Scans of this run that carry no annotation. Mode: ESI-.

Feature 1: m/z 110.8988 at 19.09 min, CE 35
strong (>30%): 63.9990 74.9036 76.0907

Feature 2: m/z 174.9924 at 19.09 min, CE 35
strong (>30%): 59.0135
medium (5-30%): 67.0844 125.0892 139.1718 168.8127

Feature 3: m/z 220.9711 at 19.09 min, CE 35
strong (>30%): 59.0134 68.0645 94.0691 97.0494 149.9935 166.2158 166.9829

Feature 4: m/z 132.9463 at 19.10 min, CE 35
strong (>30%): 59.0134 113.1712
medium (5-30%): 81.2317 93.1659 112.0782

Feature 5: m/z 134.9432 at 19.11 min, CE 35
strong (>30%): 59.0134 73.9044 107.0357

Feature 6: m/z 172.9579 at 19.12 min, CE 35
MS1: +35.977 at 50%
strong (>30%): 55.0384 100.7307 106.3705 117.5076 128.2521 154.9466 159.8570

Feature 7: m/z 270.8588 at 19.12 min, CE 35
strong (>30%): 59.0136 76.8831 86.0504 89.0115 170.7917 183.1908 194.9692 233.9294 245.9561

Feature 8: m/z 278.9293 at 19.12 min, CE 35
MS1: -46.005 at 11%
strong (>30%): 59.0134 149.9974
medium (5-30%): 72.0609 148.8298 149.9848 164.1099

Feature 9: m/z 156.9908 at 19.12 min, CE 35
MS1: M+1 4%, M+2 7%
strong (>30%): 59.0135

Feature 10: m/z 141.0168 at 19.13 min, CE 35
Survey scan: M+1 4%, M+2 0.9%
strong (>30%): 59.0135

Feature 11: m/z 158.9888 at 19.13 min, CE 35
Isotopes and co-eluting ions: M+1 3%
strong (>30%): 59.0135
medium (5-30%): 61.0176

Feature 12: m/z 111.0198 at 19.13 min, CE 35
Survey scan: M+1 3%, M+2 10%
strong (>30%): 53.7391 72.2012 111.0193
medium (5-30%): 51.1033 51.1208 59.1694 63.3901 66.6769 76.4539 80.6299 93.3840 107.8295

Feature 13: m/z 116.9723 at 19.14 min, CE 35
strong (>30%): 59.0134 72.3721 73.0289 111.9684
medium (5-30%): 61.1480 64.2322 67.7541 76.2232

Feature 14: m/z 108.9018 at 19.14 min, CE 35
strong (>30%): 50.5085 52.6398 57.3578 58.6987 60.5284 60.5305 69.4610 86.9342

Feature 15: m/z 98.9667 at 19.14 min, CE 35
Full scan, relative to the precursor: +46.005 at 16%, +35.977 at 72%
strong (>30%): 59.0134 60.9928
medium (5-30%): 50.2816 50.5892 58.9667 69.2340 79.5002

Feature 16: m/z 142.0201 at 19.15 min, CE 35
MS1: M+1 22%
strong (>30%): 59.0135
medium (5-30%): 60.0168 112.0561
weak (<5%): 65.8912

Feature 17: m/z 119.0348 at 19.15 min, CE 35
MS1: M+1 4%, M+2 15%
strong (>30%): 59.0135

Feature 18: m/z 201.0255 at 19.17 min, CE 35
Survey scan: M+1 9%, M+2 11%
strong (>30%): 59.0135
medium (5-30%): 50.3629 51.8621 55.6569 63.6453 68.8140 69.1862 69.2551 82.9443 94.2496 98.7722 109.0255 111.3206 173.5438 180.3339

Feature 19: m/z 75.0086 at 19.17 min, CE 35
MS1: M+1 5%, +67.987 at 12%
strong (>30%): 53.9036 54.2656 58.5668 65.2188 75.0083

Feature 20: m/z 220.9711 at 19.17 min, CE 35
strong (>30%): 59.0133 125.0310 167.9306

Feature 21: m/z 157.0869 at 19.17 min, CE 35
strong (>30%): 59.0135

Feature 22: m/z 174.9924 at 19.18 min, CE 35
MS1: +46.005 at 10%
strong (>30%): 59.0135
medium (5-30%): 82.9929 93.9262 99.9266 168.9926

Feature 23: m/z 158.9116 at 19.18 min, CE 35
strong (>30%): 59.0135
medium (5-30%): 60.0167 61.0176

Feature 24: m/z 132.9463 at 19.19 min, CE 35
strong (>30%): 59.0135
medium (5-30%): 56.1833 57.6728 63.6933 72.4774 73.2795 73.3896 75.9301 80.7466 104.3883 111.8685

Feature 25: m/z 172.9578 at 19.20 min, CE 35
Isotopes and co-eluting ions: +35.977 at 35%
strong (>30%): 66.1457 66.3036 72.4777 74.8782 154.9467
medium (5-30%): 56.6273 56.8502 67.0629 74.2971

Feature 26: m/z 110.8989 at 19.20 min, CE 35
strong (>30%): 51.7130 54.6136 55.6088 55.6270 58.6419 65.3064 91.8389 97.8103

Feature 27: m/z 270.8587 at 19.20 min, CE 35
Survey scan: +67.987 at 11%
strong (>30%): 85.9983 109.1196 160.0622 214.8802

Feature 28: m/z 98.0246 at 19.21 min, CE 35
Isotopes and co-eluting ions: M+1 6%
strong (>30%): 51.2325 53.3247 62.4927 86.8447

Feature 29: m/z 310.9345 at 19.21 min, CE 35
strong (>30%): 59.0134 150.0066 176.8281 183.0116
medium (5-30%): 58.0192 157.8171 160.9290 182.8492

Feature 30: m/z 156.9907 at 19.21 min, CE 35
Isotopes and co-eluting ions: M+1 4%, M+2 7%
strong (>30%): 59.0135

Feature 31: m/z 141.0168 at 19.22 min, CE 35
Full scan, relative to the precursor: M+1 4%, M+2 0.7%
strong (>30%): 59.0135

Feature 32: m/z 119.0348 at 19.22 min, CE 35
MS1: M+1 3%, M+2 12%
strong (>30%): 59.0135

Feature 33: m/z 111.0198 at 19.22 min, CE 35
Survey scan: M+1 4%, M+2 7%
strong (>30%): 52.9925 60.9519 73.9369 111.0195

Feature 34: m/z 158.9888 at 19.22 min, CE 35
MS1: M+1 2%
strong (>30%): 59.0135
weak (<5%): 61.0176

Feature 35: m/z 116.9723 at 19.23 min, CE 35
strong (>30%): 59.0134 64.0159 73.0290 109.9036
medium (5-30%): 75.0479

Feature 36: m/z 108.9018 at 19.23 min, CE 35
strong (>30%): 50.0934 51.2320 51.5867 52.8924 59.3906 70.4352 77.2751 85.3137 85.8727 96.6088 99.7701

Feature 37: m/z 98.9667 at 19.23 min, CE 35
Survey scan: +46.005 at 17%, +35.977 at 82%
strong (>30%): 59.0134 60.9926
medium (5-30%): 58.9840

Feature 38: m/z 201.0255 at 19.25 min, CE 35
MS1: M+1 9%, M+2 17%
strong (>30%): 59.0135
medium (5-30%): 92.9754 114.9100 163.0578

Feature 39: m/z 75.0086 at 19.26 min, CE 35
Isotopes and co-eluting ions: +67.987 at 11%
strong (>30%): 52.7738 75.0082
medium (5-30%): 59.7524 68.4907

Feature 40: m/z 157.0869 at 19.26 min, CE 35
strong (>30%): 59.0135

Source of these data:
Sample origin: Vibrio cholerae
Instrument: Thermo Fusion Orbitrap
Run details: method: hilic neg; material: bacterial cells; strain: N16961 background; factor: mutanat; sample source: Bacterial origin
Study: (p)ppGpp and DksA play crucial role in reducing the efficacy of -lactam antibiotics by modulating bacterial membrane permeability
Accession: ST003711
